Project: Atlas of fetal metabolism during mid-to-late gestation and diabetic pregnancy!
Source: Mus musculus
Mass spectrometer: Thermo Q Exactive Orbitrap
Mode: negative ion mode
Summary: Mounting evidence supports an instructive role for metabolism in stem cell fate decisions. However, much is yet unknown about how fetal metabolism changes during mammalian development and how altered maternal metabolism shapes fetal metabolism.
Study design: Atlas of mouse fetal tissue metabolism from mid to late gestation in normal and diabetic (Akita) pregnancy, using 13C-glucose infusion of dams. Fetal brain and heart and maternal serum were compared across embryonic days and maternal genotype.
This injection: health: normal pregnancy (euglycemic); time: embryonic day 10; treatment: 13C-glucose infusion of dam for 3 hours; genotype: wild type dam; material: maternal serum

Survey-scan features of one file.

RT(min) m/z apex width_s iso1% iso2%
1.54 279.3552 9.5e5 19 - -
1.54 307.2633 9.5e5 22 - -
1.54 255.1937 6.2e5 14 - -
1.54 547.3243 6.2e5 19 - -
1.54 298.9416 5.9e5 16 - -
1.54 310.3106 5.8e5 16 - -
1.54 331.2630 5.5e5 19 - -
1.58 255.2319 3.3e8 19 17 1
1.58 227.2005 3.2e8 16 15 1
1.58 279.2319 1.4e8 19 19 2
1.58 253.2163 3.4e7 19 16 6
1.58 277.2163 1.5e7 19 18 -
1.58 447.1325 1.1e7 19 20 -
1.58 449.1484 6.3e6 19 21 -
1.58 241.2161 3.0e6 19 13 -
1.58 280.2763 2.3e6 22 20 -
1.58 301.2160 1.9e6 19 21 -
1.58 280.2161 1.9e6 25 - -
1.58 251.2005 1.8e6 19 17 -
1.58 308.2946 1.6e6 25 18 -
1.58 280.3913 1.6e6 25 30 -
1.58 280.1425 1.5e6 11 - -
1.58 297.2422 1.5e6 19 - -
1.58 484.9985 1.1e6 25 32 -
1.58 298.2373 9.4e5 22 - -
1.58 275.2005 9.2e5 19 - -
1.58 280.3259 8.1e5 22 - -
1.58 248.0791 8.1e5 16 - -
1.58 536.5020 7.5e5 16 34 -
1.58 283.3154 7.4e5 28 - -
1.58 281.3012 7.2e5 16 - -
1.58 344.1523 6.9e5 16 - -
1.58 239.2004 6.6e5 22 - -
1.58 511.4712 4.9e5 11 - -
1.58 283.2152 4.9e5 17 - -
1.63 280.2634 3.7e8 28 20 2
1.63 278.2479 4.5e7 25 20 4
1.63 282.2790 1.1e7 30 18 2
1.63 239.1641 6.3e6 14 17 -
1.63 199.1690 5.1e6 14 12 -
1.63 385.1770 4.8e6 22 21 -
1.63 241.1798 4.3e6 16 17 -
1.63 225.1847 3.0e6 16 20 -
1.63 324.2528 2.3e6 28 23 -
1.63 227.1625 2.2e6 25 11 -
1.63 355.1665 2.1e6 22 18 -
1.63 227.2352 2.0e6 25 19 -
1.63 255.1867 2.0e6 28 17 -
1.63 223.1691 2.0e6 16 16 -
1.63 197.1532 1.6e6 16 - -
1.63 269.2112 1.3e6 19 - -
1.63 271.2268 1.2e6 16 - -
1.63 213.1846 1.1e6 19 - -
1.63 227.1913 1.1e6 22 - -
1.63 237.1485 1.1e6 16 - -
1.63 249.1848 1.1e6 14 - -
1.63 215.1639 1.0e6 16 - -
1.63 508.4710 9.9e5 16 - -
1.63 195.1377 9.8e5 16 - -
1.63 267.1953 8.3e5 16 - -
1.63 243.1956 8.1e5 19 - -
1.63 70.0659 8.0e5 30 - -
1.63 295.2263 7.5e5 22 - -
1.63 279.1800 7.4e5 25 - -
1.63 145.0490 7.4e5 19 - -
1.63 340.2477 6.9e5 22 - -
1.63 326.2684 6.1e5 28 - -
1.63 281.2966 6.1e5 22 - -
1.63 283.3114 5.7e5 19 - -
1.63 299.2581 5.2e5 22 - -
1.63 227.2230 5.0e5 11 - -
1.67 254.2479 1.9e7 27 18 -
1.67 296.2582 4.2e6 19 21 -
1.67 342.2634 4.0e6 30 22 -
1.67 205.1584 3.3e6 25 15 -
1.67 213.1482 3.3e6 14 - -
1.67 265.1071 2.7e6 22 16 -
1.67 292.2270 2.7e6 25 19 -
1.67 385.1641 2.6e6 19 22 -
1.67 294.2424 2.1e6 25 23 -
1.67 211.1325 1.9e6 17 - -
1.67 401.1588 1.7e6 22 - -
1.67 226.2164 1.5e6 22 - -
1.67 269.1387 1.1e6 22 - -
1.67 251.1278 1.0e6 16 - -
1.67 185.1533 8.3e5 17 - -
1.67 524.2753 8.3e5 25 41 -
1.67 209.1169 7.8e5 17 - -
1.67 412.1877 7.1e5 19 - -
1.67 276.2325 6.6e5 25 - -
1.67 322.2375 6.4e5 19 - -
1.67 280.2886 5.5e5 28 - -
1.72 417.1538 1.1e7 19 23 3
1.72 157.1218 9.5e6 16 9 -
1.72 314.2688 4.3e6 19 18 -
1.72 312.2533 3.4e6 19 19 -
1.72 280.2113 2.5e6 30 22 -
1.72 253.1436 2.1e6 17 - -
1.72 171.1375 2.0e6 17 - -
1.72 187.1324 1.4e6 14 - -
1.72 255.1222 1.4e6 28 - -
1.72 308.2220 1.2e6 19 - -
1.72 169.1219 9.1e5 17 - -
1.72 198.1849 7.5e5 16 - -
1.72 313.2370 6.9e5 19 - -
1.72 500.2756 5.6e5 19 - -
1.72 227.2414 5.2e5 22 - -
1.72 476.2761 5.0e5 22 - -
1.77 584.3544 6.2e6 27 31 6
1.77 155.1061 3.7e6 14 13 -
1.77 604.3230 2.6e6 25 37 8
1.77 310.2377 2.4e6 25 24 -
1.77 628.3229 1.7e6 25 40 -
1.77 311.2216 1.5e6 14 22 -
1.77 582.3395 1.4e6 25 30 -
1.77 452.2763 1.0e6 22 24 -
1.77 280.3194 9.6e5 27 - -
1.77 156.1140 8.7e5 14 19 -
1.77 326.2323 5.8e5 22 - -
1.77 210.1486 5.8e5 19 - -
1.77 185.1168 5.0e5 19 - -
1.81 556.3230 1.6e7 22 30 8
1.81 580.3230 7.9e6 22 34 -
1.81 143.1061 7.8e6 14 7 -
1.81 199.0056 6.1e6 16 8 -
1.81 233.0754 3.3e6 14 22 -
1.81 328.2480 1.9e6 16 - -
1.81 280.2075 1.2e6 19 - -
1.81 467.1581 9.5e5 14 16 -
1.81 409.2342 8.4e5 22 22 -
1.81 200.1277 6.5e5 25 - -
1.81 99.0435 6.4e5 16 - -
1.81 321.0421 6.4e5 14 - -
1.81 155.0697 6.3e5 19 - -
1.81 309.2057 4.9e5 19 - -
1.86 170.1171 8.2e6 16 8 -
1.86 148.9509 5.3e6 16 - -
1.86 361.2006 4.5e6 14 27 -
1.86 239.1752 3.2e6 14 17 -
1.86 345.2055 1.8e6 16 25 -
1.86 232.0676 9.1e5 11 - -
1.86 359.1853 6.8e5 16 - -
1.86 465.1425 5.5e5 19 - -
1.86 363.2165 5.4e5 14 - -
1.90 187.0056 2.9e7 14 7 4
1.90 142.0983 4.1e6 11 - -
1.90 285.2059 2.6e6 11 - -
1.90 159.1010 2.5e6 11 - -
1.90 431.1329 1.8e6 19 29 -
1.90 415.1381 1.4e6 11 27 -
1.90 156.1014 1.3e6 14 - -
1.90 227.1756 1.1e6 11 - -
1.90 253.0707 7.8e5 14 - -
1.90 156.0261 7.3e5 8 - -
1.90 514.2819 5.4e5 14 - -
1.95 129.0905 7.4e6 11 7 -
1.95 141.0905 1.8e6 11 - -
1.95 377.2681 1.7e6 11 25 -
1.95 283.1904 1.5e6 11 - -
1.95 172.1327 9.9e5 11 - -
1.95 226.1436 7.9e5 11 - -
1.95 153.0177 7.4e5 11 - -
1.95 300.1804 7.2e5 8 - -
1.95 135.0905 6.8e5 8 - -
1.95 271.1906 5.8e5 14 - -
1.95 164.9765 5.6e5 11 - -
1.95 171.1011 5.5e5 16 - -
1.95 145.1217 5.1e5 11 - -
1.95 213.1593 4.9e5 8 - -
1.99 199.1437 3.1e7 8 10 -
1.99 129.0541 2.8e7 8 6 -
1.99 190.1434 1.8e7 11 9 -
1.99 115.0748 1.8e7 11 - -
1.99 135.0435 1.8e7 23 8 -
1.99 172.0963 4.7e6 8 9 -
1.99 407.2784 3.2e6 11 - -
1.99 158.1170 2.4e6 8 - -
1.99 254.1151 2.2e6 11 - -
1.99 181.1331 2.2e6 8 - -
1.99 257.1747 2.2e6 11 - -
1.99 393.2631 1.2e6 8 - -
1.99 255.1591 1.2e6 11 - -
1.99 127.0748 1.1e6 11 - -
1.99 685.4320 8.7e5 8 - -
1.99 149.0590 8.3e5 22 - -
1.99 267.1229 7.0e5 11 - -
1.99 283.1176 6.7e5 11 - -
1.99 182.0444 6.5e5 8 - -
1.99 157.0853 6.1e5 17 - -
1.99 202.1070 5.9e5 8 - -
1.99 378.2399 5.6e5 8 - -
1.99 242.1386 5.2e5 11 - -
1.99 267.1592 5.2e5 11 - -
1.99 269.1746 4.8e5 14 - -
2.13 103.0385 8.2e5 23 - -
2.18 172.9898 5.8e7 20 7 4
2.18 131.0697 1.1e6 44 - -
2.18 190.0529 6.9e5 51 9 -
2.23 148.9994 4.9e6 27 4 -
2.23 101.0592 2.6e6 45 5 -
2.23 115.0385 1.2e6 36 5 -
2.23 179.0100 7.2e5 23 - -
2.28 186.1121 1.5e6 61 10 -
2.43 121.0279 5.7e5 52 9 -
2.53 125.0341 1.3e6 34 6 -
2.53 188.9849 1.1e6 15 5 -
2.68 117.0541 1.7e6 49 5 -
2.73 151.0497 7.1e5 28 8 -
2.78 166.0528 2.5e6 131 - -
2.78 87.0436 1.5e6 41 4 -
2.78 142.0493 5.1e5 47 8 -
2.89 202.0496 7.9e5 32 12 -
3.00 103.0385 1.8e6 10 - -
3.05 111.0185 1.6e6 38 10 3
3.10 217.0025 9.8e5 45 6 31
3.21 204.0653 6.3e6 39 12 -
3.21 261.0428 1.4e6 49 - -
3.26 103.0385 7.7e6 29 - -
3.42 179.0335 4.9e5 36 11 -
3.48 182.9626 1.7e7 42 - -
3.48 212.0010 1.3e7 23 8 4
3.53 87.0072 1.4e6 36 11 6
3.59 73.0280 5.7e5 39 4 -
3.70 218.1020 9.8e5 58 10 -
3.75 166.0528 2.6e6 20 - -
3.75 110.9741 6.8e5 23 - -
3.86 103.0104 6.2e5 10 - -
3.91 166.0164 2.3e6 39 4 4
3.91 103.0270 8.0e5 13 4 -
3.91 112.0500 6.2e5 35 5 -
3.91 103.0668 5.2e5 19 6 -
3.91 130.0493 4.9e5 48 7 -
3.96 103.0384 6.0e7 29 0 1
3.96 89.0228 3.6e6 9 - -
3.96 104.0418 2.9e6 38 7 -
4.02 181.0491 2.3e6 35 9 -
4.02 196.0270 5.4e5 38 - -
4.02 103.0260 5.1e5 29 6 -
4.07 164.0701 5.7e6 29 9 1
4.07 103.0497 6.6e5 16 5 29
4.07 103.0105 6.6e5 19 - -
4.07 178.0164 6.4e5 41 5 -
4.12 92.0329 1.1e7 10 - -
4.12 90.0262 7.4e6 10 1 2
4.18 201.0561 1.6e6 25 17 7
4.18 89.0316 1.1e6 35 3 50
4.23 89.0228 9.3e7 16 0 7
4.23 135.0646 1.0e6 32 7 -
4.29 90.0262 1.1e7 32 0 2
4.29 187.0404 3.0e6 22 23 14
4.29 166.0528 2.8e6 79 6 4
4.29 190.0505 9.7e5 25 15 6
4.29 186.0440 6.7e5 25 - -
4.29 221.0109 5.6e5 19 21 14
4.33 92.0329 1.7e7 25 - -
4.33 89.0003 1.0e6 12 12 7
4.33 89.0201 6.0e5 25 12 23
4.33 160.0599 5.2e5 41 8 -
4.39 89.0229 8.2e7 12 0 8
4.44 89.0322 9.3e5 32 - -
4.44 89.0259 5.3e5 32 - -
4.49 89.0228 8.9e7 25 - -
4.49 193.0703 3.9e6 26 7 1
4.49 94.9790 2.2e6 284 - -
4.49 243.1226 7.5e5 35 12 -
4.49 169.0967 5.5e5 48 9 -
4.55 116.0337 1.1e6 29 5 -
4.55 152.0006 7.4e5 16 - -
4.55 89.0146 5.2e5 16 - -
4.60 130.0857 1.2e7 41 6 -
4.60 128.0337 1.6e6 35 11 5
4.60 196.0713 9.1e5 35 9 -
4.66 103.0133 2.3e6 19 6 -
4.81 146.9644 1.8e6 25 - -
4.91 155.0082 5.4e5 28 - -
4.97 148.0422 3.6e6 25 5 4
4.97 187.0709 1.5e6 25 16 11
5.02 235.9524 5.4e5 31 - -
5.07 146.0443 1.0e6 25 5 -
5.13 203.0812 7.1e6 28 11 -
5.23 124.9898 4.8e6 28 2 4
5.23 632.1702 9.4e5 107 38 -
5.33 182.9627 1.7e7 548 - -
5.33 325.0349 1.1e6 22 8 4
5.38 199.0362 5.1e7 31 5 1
5.38 399.0809 1.6e7 22 11 3
5.38 421.0630 6.1e5 31 11 3
5.43 163.0597 5.2e6 31 6 1
5.49 391.0632 1.7e6 19 16 6
5.59 191.0183 8.0e6 31 10 3
5.59 129.0177 3.3e6 34 8 3
5.59 171.0648 6.8e5 34 9 -
5.64 116.0701 7.1e6 28 5 -
5.64 443.1054 8.0e5 25 15 3
5.69 243.0611 1.1e6 31 10 2
5.69 373.0013 9.0e5 31 10 6
5.69 294.9922 5.4e5 34 10 4
5.75 166.0528 2.2e6 85 - -
5.80 304.0099 6.0e5 41 - -
5.85 151.0246 7.0e5 28 5 -
5.85 309.0059 5.8e5 37 10 55
5.95 114.0545 2.4e6 25 6 1
5.95 217.1069 1.5e6 25 10 1
6.11 180.0652 2.8e6 25 10 1
6.11 131.0446 9.1e5 28 6 -
6.11 88.0389 8.1e5 28 3 -
6.32 173.0917 1.6e6 23 8 -
6.49 303.0571 5.4e5 19 14 -
6.54 335.0481 1.9e6 19 11 2
6.54 96.9682 1.4e6 10 - -
6.59 135.0283 7.6e6 23 - -
6.59 294.9902 1.5e6 31 9 55
6.65 214.7819 4.4e6 16 3 96
6.65 168.8347 3.3e6 13 - -
6.65 260.7295 2.7e6 13 6 60
6.65 258.7319 2.3e6 13 - -
6.65 289.9944 2.3e6 35 8 4
6.65 212.7844 2.0e6 16 - -
6.65 218.7770 1.8e6 16 - -
6.65 304.6791 1.6e6 13 - -
6.65 80.9153 1.4e6 13 - -
6.65 78.9173 1.3e6 13 - -
6.65 302.6813 1.2e6 13 - -
6.65 306.6769 1.1e6 13 - -
6.65 256.7342 8.0e5 13 - -
6.65 298.9858 5.6e5 31 8 -
6.65 264.7251 5.6e5 13 - -
6.65 220.7748 5.5e5 16 - -
6.65 308.6748 5.3e5 13 - -
6.70 246.9461 1.8e6 19 6 99
6.75 167.0196 1.6e7 25 6 -
6.75 136.0316 7.8e5 35 11 -
6.80 170.8317 1.5e7 18 5 80
6.80 168.8347 9.6e6 15 - -
6.80 174.8271 4.3e6 18 - -
6.80 233.0767 2.8e6 15 10 -
6.80 208.9333 2.7e6 15 - -
6.80 176.8247 1.1e6 18 - -
6.80 210.9303 1.1e6 15 - -
6.80 165.8358 6.1e5 12 - -
6.80 163.8387 5.6e5 15 - -
6.85 157.0352 2.3e7 15 4 1
6.85 193.0120 4.8e6 18 4 37
6.85 280.1027 3.1e6 18 28 15
6.85 80.9153 2.9e6 27 - -
6.85 236.9617 2.1e6 18 4 105
6.85 217.0465 1.9e6 15 12 94
6.85 250.0921 1.1e6 18 - -
6.85 246.0561 1.1e6 30 8 39
6.85 191.0183 8.2e5 30 - -
6.85 129.0177 7.9e5 21 8 -
6.85 308.0975 6.9e5 15 22 -
6.85 114.0293 6.4e5 15 - -
6.85 286.1227 6.2e5 18 - -
6.85 286.0688 5.1e5 12 - -
6.85 283.0287 5.0e5 15 - -
6.90 96.9682 2.6e7 18 1 38
6.90 118.0494 8.0e6 21 4 -
6.90 215.1131 5.9e5 40 - -
6.90 319.0049 5.1e5 18 30 44
6.90 92.9264 5.0e5 30 - -
6.95 78.9173 2.6e6 24 - -
7.00 258.9812 8.7e6 18 24 99
7.00 265.0013 2.0e6 18 - -
7.00 266.9993 2.0e6 18 - -
7.00 262.9859 1.3e6 18 - -
7.00 201.0698 1.2e6 21 - -
7.00 263.9891 8.6e5 18 19 23
7.00 261.9911 8.0e5 18 - -
7.00 215.0231 5.2e5 34 24 48
7.00 203.0660 5.2e5 24 - -
7.05 195.0496 3.8e7 21 21 12
7.05 198.0597 3.2e6 21 19 10
7.05 220.0480 2.0e6 40 - -
7.05 381.0705 1.4e6 21 12 -
7.05 197.8065 9.8e5 9 - -
7.05 195.8094 7.5e5 12 - -
7.10 165.0389 2.3e6 28 9 -
7.10 383.0982 1.7e6 22 - -
7.10 190.0309 9.6e5 19 12 -
7.10 384.1013 7.4e5 22 - -
7.10 214.9998 5.9e5 15 26 40
7.10 215.0206 5.7e5 34 23 44
7.10 385.1044 5.0e5 19 - -
7.10 215.0401 4.8e5 40 - -
7.16 215.0315 9.0e7 40 25 34
7.16 218.0414 8.5e6 40 - -
7.16 223.0486 7.1e6 37 - -
7.16 219.0353 4.3e6 37 - -
7.16 220.0386 2.9e6 37 22 25
7.21 221.0516 2.2e7 37 - -
7.21 214.9474 6.6e5 40 26 34
7.21 181.9644 5.0e5 12 - -
7.26 130.0494 6.2e5 22 - -
7.26 215.0424 5.6e5 37 - -
7.31 124.0057 8.4e7 12 - -
7.31 130.0606 3.3e6 22 4 -
7.31 126.0015 2.8e6 9 4 -
7.31 215.1159 6.1e5 18 - -
7.36 88.0388 4.8e6 18 6 3
